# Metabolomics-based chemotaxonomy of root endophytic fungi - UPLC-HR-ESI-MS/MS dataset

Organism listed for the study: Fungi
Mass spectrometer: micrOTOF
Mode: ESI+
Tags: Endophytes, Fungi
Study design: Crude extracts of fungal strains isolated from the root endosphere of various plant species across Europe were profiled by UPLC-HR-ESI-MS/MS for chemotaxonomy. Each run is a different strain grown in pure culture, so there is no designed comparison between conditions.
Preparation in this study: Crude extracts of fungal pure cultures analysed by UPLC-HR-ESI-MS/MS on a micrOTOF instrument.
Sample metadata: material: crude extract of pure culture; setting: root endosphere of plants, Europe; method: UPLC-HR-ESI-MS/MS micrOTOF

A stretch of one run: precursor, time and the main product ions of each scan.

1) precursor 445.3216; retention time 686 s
#m/z, intensity
95.0761, 45
95.0823, 56
105.0666, 60
107.0812, 69
109.0950, 76
119.0849, 46
123.1174, 100
125.1268, 84
133.1001, 71
135.0784, 47
137.1307, 47
139.0338, 72
147.1158, 86
157.0931, 57
159.1132, 41
161.0982, 48
189.0858, 76
189.1295, 39
238.1454, 39
239.1658, 42
283.1680, 49
303.2182, 53
411.6920, 45

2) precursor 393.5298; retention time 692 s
#m/z, intensity
95.0699, 31
95.0761, 70
95.0823, 100
95.0885, 72
107.0812, 64
123.1174, 80
145.1045, 33
157.0931, 53
169.0948, 58
183.1165, 31
196.1191, 44
197.1254, 56
199.1458, 37
209.1266, 31
221.1327, 55
223.1489, 99
227.1322, 41
235.1461, 58
242.1609, 44
249.1586, 55
250.1521, 64

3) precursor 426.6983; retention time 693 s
#m/z, intensity
95.0761, 71
95.0823, 100
95.0885, 72
95.0947, 32
97.0555, 42
97.0618, 40
97.0931, 31
107.0746, 40
107.0812, 67
107.0877, 57
109.0950, 51
109.1016, 54
123.1103, 34
123.1174, 32
133.1001, 40
133.1074, 34
135.0710, 32
135.1005, 35
135.1079, 47
135.1153, 38
149.1254, 33
171.0744, 34
173.0906, 34
173.0990, 38
265.1567, 32
269.1949, 32
411.6662, 35
411.6920, 37

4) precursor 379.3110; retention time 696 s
#m/z, intensity
96.0882, 61
97.0931, 64
97.0993, 82
97.1056, 51
106.0715, 72
106.0780, 64
109.0950, 54
117.0629, 62
117.0698, 71
123.1104, 56
123.1174, 50
145.0892, 78
145.0968, 100
145.1045, 71
157.0851, 83
157.0931, 94
157.1010, 93
158.0974, 82
158.1054, 86
159.1052, 51
159.1132, 61
215.9969, 57
216.0062, 60
225.1457, 53
225.1552, 62
252.1752, 58
252.1853, 53
317.2676, 61

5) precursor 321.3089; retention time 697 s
#m/z, intensity
95.0761, 20
95.0823, 30
95.0885, 25
95.0947, 11
97.0993, 14
97.1056, 12
102.1255, 100
110.1056, 11
112.9831, 12
113.0371, 18
133.0561, 15
145.0968, 23
149.1332, 16
161.0498, 14
167.1432, 14
185.1158, 12
306.2338, 22

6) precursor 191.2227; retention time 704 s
#m/z, intensity
103.0518, 24
104.0665, 19
105.0666, 100
115.0514, 38
117.0629, 23
119.0780, 48
129.0719, 47
130.0695, 28
131.9522, 22
135.0858, 18
141.0630, 20
147.0773, 33
155.0779, 24

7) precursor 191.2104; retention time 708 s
#m/z, intensity
105.0601, 92
119.0849, 81
121.0893, 100

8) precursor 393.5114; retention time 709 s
#m/z, intensity
105.0666, 27
109.1016, 63
111.1276, 27
121.0543, 34
133.1074, 26
135.0858, 30
148.1266, 27
159.1132, 42
169.0948, 48
171.1077, 29
183.1165, 35
197.1344, 43
209.1358, 50
211.1151, 27
213.1501, 29
225.1552, 51
227.1418, 40
235.1363, 27
237.1468, 28
249.1586, 91
250.1621, 46
253.1949, 27
375.2924, 100
391.3946, 36

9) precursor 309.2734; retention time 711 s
#m/z, intensity
97.0931, 71
97.0993, 85
97.1056, 47
102.1255, 91
106.0715, 100
115.0310, 56
119.0780, 74
134.0984, 85
135.1227, 76
143.1070, 79
151.0784, 59
199.1279, 41
200.8613, 41
208.7961, 41
209.0898, 62
293.2162, 59

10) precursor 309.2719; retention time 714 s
#m/z, intensity
105.0731, 44
123.1174, 69
126.9664, 100
145.1045, 75
147.1081, 64
173.1324, 53
212.1591, 58
292.0754, 39

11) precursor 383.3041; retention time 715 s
#m/z, intensity
100.9543, 38
100.9607, 34
102.0485, 29
102.1255, 45
109.1016, 46
135.1153, 34
139.0038, 37
151.1096, 30
154.9988, 30
158.9691, 34
159.1133, 29
162.9008, 44
173.0906, 29
193.0362, 32
198.1254, 43
216.0062, 100
253.1949, 53
281.0346, 30
298.2621, 32
325.7858, 46

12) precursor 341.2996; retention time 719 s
#m/z, intensity
95.0699, 18
95.0761, 67
95.0823, 100
95.0885, 85
95.0947, 46
95.1009, 21
96.0384, 20
96.0446, 15
97.0931, 28
97.0994, 43
97.1056, 36
97.1119, 15
101.0948, 19
103.0711, 15
109.0950, 25
109.1016, 39
109.1083, 32
121.1032, 17
145.1274, 21
145.1351, 17
153.1227, 16
153.1306, 19
167.1432, 21
173.1491, 23
176.0949, 19
176.1033, 17
266.0468, 23
266.0572, 17

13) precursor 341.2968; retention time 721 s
#m/z, intensity
95.0761, 16
95.0823, 32
95.0885, 35
95.0947, 18
96.0757, 13
96.0820, 20
96.0882, 13
97.0868, 25
97.0931, 76
97.0994, 100
97.1056, 66
97.1119, 33
97.1181, 17
103.0711, 13
103.0776, 18
103.0840, 12
109.0618, 16
111.1075, 18
111.1142, 28
111.1209, 20
171.0661, 13
171.0744, 16
179.1845, 12
228.1671, 16
228.1767, 14
296.2254, 15
296.2364, 16
296.2473, 14

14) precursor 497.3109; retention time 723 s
#m/z, intensity
109.1083, 17
120.0920, 21
125.1055, 17
125.1126, 22
134.0396, 17
134.0470, 17
157.0931, 19
175.1354, 26
175.1438, 30
175.1522, 17
187.1346, 17
212.1036, 22
237.1468, 21
237.1566, 22
269.2262, 18
274.1567, 19
283.1573, 31
283.1681, 31
285.1701, 26
285.1808, 25
285.1916, 22
285.2023, 21
287.2330, 17
299.1182, 21
411.6662, 41
411.6920, 100
411.7693, 31
483.3811, 19

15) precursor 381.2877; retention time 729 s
#m/z, intensity
95.0699, 38
95.0761, 83
95.0823, 98
95.0885, 65
95.0947, 32
96.0820, 42
96.0882, 50
96.0944, 27
98.0970, 19
98.1032, 18
109.1016, 43
110.0990, 16
123.1104, 25
125.1269, 24
157.1010, 100
158.0974, 23
159.1133, 21
185.1331, 37
195.1065, 22
197.1254, 39
203.1813, 17
211.1428, 18
252.1853, 41
253.1747, 28

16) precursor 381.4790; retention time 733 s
#m/z, intensity
95.0575, 24
95.0761, 42
95.0823, 48
95.0885, 35
96.0757, 20
102.1191, 61
109.1016, 50
155.0858, 33
156.0840, 24
157.0931, 100
159.1133, 42
183.1165, 33
211.1520, 44
237.1664, 41
253.1848, 21
268.2163, 20
311.2668, 27
335.2652, 19

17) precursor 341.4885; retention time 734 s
#m/z, intensity
95.0823, 59
95.0885, 65
96.0882, 73
96.0944, 76
97.0681, 81
97.0743, 57
97.0931, 51
97.0994, 92
97.1056, 70
100.0058, 68
100.0121, 73
109.0950, 68
133.1294, 46
133.1367, 54
135.0710, 54
135.0784, 49
157.0931, 65
157.1010, 78
157.1090, 46
161.0901, 46
161.0982, 46
192.9744, 51
192.9832, 76
193.0627, 68
193.0715, 100
193.0803, 70
273.2112, 89
273.2216, 76

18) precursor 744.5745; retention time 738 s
#m/z, intensity
115.0787, 29
117.0904, 29
122.0767, 41
122.0837, 43
122.0907, 41
122.0977, 30
123.1174, 28
125.1340, 34
125.1411, 34
133.0708, 28
133.0781, 70
133.0855, 79
133.0928, 46
176.1539, 29
177.0908, 33
177.0992, 48
177.1077, 81
177.1161, 88
177.1246, 43
335.2303, 32
335.2420, 43
411.6662, 96
411.6920, 100
411.7693, 36
467.3467, 37
467.3604, 46
649.8589, 57
649.8912, 43

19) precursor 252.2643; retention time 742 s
#m/z, intensity
97.0743, 39
103.1227, 66
105.0666, 71
116.9667, 73
153.0677, 100
155.1096, 46
158.1054, 66
169.0866, 39
180.0868, 46
181.0939, 54
183.1165, 61
210.1105, 63
222.2675, 51
226.1474, 59
236.2283, 68

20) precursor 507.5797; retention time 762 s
#m/z, intensity
95.0761, 44
95.0823, 67
95.0885, 48
103.1292, 34
109.0950, 33
165.1539, 33
195.0799, 41
195.0888, 79
195.0976, 86
195.1065, 49
199.1190, 43
199.1279, 33
229.1371, 34
271.1993, 35
271.2098, 37
271.2307, 49
271.2411, 52
271.2516, 34
287.0931, 37
313.2532, 46
313.2645, 42
314.2544, 65
314.2657, 100
314.2769, 76
411.6663, 65
411.6920, 99
411.7693, 65
467.3742, 34

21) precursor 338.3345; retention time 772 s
#m/z, intensity
95.0761, 25
95.0823, 35
95.0885, 28
97.0556, 16
97.0618, 30
97.0681, 24
97.0868, 32
97.0931, 81
97.0994, 100
97.1056, 65
97.1119, 29
98.0970, 24
98.1032, 32
98.1095, 23
100.0630, 23
100.0693, 37
100.0757, 41
100.0820, 28
107.0812, 21
107.0878, 21
111.0607, 20
111.0674, 21
114.0794, 17
114.0861, 29
114.0929, 24
124.1130, 17
163.1360, 20
163.1441, 20

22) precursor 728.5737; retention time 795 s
#m/z, intensity
99.1123, 15
99.1186, 17
117.0904, 10
133.0708, 45
133.0782, 100
133.0855, 97
133.0928, 47
161.0982, 12
161.1063, 11
177.1077, 10
221.1422, 14
221.1517, 14
222.1350, 13
222.1445, 12
253.2657, 12
253.2758, 13
253.2859, 15
253.2960, 14
411.6663, 21
411.6920, 32
411.7694, 21
649.8589, 26
649.8913, 14
649.9885, 17
723.5950, 15
723.6121, 17
723.6292, 11
725.4584, 11

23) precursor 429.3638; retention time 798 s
#m/z, intensity
95.0823, 31
109.0950, 36
109.1017, 55
109.1083, 42
112.1274, 29
129.0575, 32
133.1001, 33
147.1081, 29
147.1158, 31
149.1254, 42
149.1332, 37
164.1109, 35
170.1039, 29
175.1018, 67
175.1102, 78
175.1186, 44
224.1557, 29
381.3082, 32
381.3206, 34
411.6663, 100
411.6920, 96
411.7694, 69
425.3602, 40
425.3733, 37
426.3432, 50
426.3563, 68
426.3694, 39
429.3647, 46

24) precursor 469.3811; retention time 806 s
#m/z, intensity
102.1255, 76
103.0131, 25
103.0711, 30
163.1441, 27
179.0910, 28
267.1565, 21
411.6663, 74
411.6920, 100
411.7436, 22
411.7694, 48
465.3444, 33
465.3855, 18
466.1393, 19

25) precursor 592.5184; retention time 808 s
#m/z, intensity
97.0618, 27
102.1255, 28
107.9703, 27
115.0787, 50
115.0855, 64
115.0923, 34
121.0963, 33
133.0782, 27
134.8423, 32
135.0784, 28
135.0858, 40
135.0932, 36
135.1006, 30
147.1158, 27
162.1155, 27
162.1236, 34
263.2367, 28
280.2580, 28
280.2686, 30
377.3129, 32
377.3253, 36
411.6663, 83
411.6920, 100
411.7694, 43
587.4810, 27
589.3759, 35
589.3914, 32
589.4376, 32

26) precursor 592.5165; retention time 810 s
#m/z, intensity
115.0787, 52
115.0855, 72
115.0923, 43
121.1172, 28
121.1242, 34
123.0892, 27
123.0963, 51
123.1033, 55
123.1104, 43
159.0732, 39
259.2436, 40
276.2429, 41
276.2534, 42
311.2892, 30
318.1394, 43
318.1507, 39
319.2732, 31
323.2802, 30
326.3019, 28
326.3134, 33
339.3010, 28
368.1415, 32
368.1537, 31
373.2896, 42
373.3019, 36
411.6663, 82
411.6920, 100
411.7694, 64

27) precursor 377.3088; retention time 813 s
#m/z, intensity
95.0823, 23
102.1191, 31
105.0666, 25
107.1009, 25
109.0950, 21
137.1308, 22
155.0938, 25
156.0919, 21
157.1011, 74
158.0975, 25
159.1133, 100
160.1163, 23
171.1160, 18
186.1282, 18
225.1553, 21
250.2225, 25
252.1753, 26
319.2391, 19
351.1600, 24
377.3130, 47

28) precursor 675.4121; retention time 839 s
#m/z, intensity
102.1191, 63
102.1255, 100
102.1319, 84
102.1383, 37
120.0850, 36
130.0551, 37
161.1305, 31
273.1587, 39
273.1692, 31
291.2078, 38
291.2186, 39
291.2294, 39
291.2403, 31
305.2233, 38
305.2344, 33
319.2278, 38
323.2688, 44
323.2803, 40
324.2859, 34
339.2659, 33
411.6663, 83
411.6921, 92
411.7694, 64
649.8590, 60
649.9885, 51
673.3820, 40
673.3985, 36
675.4106, 95
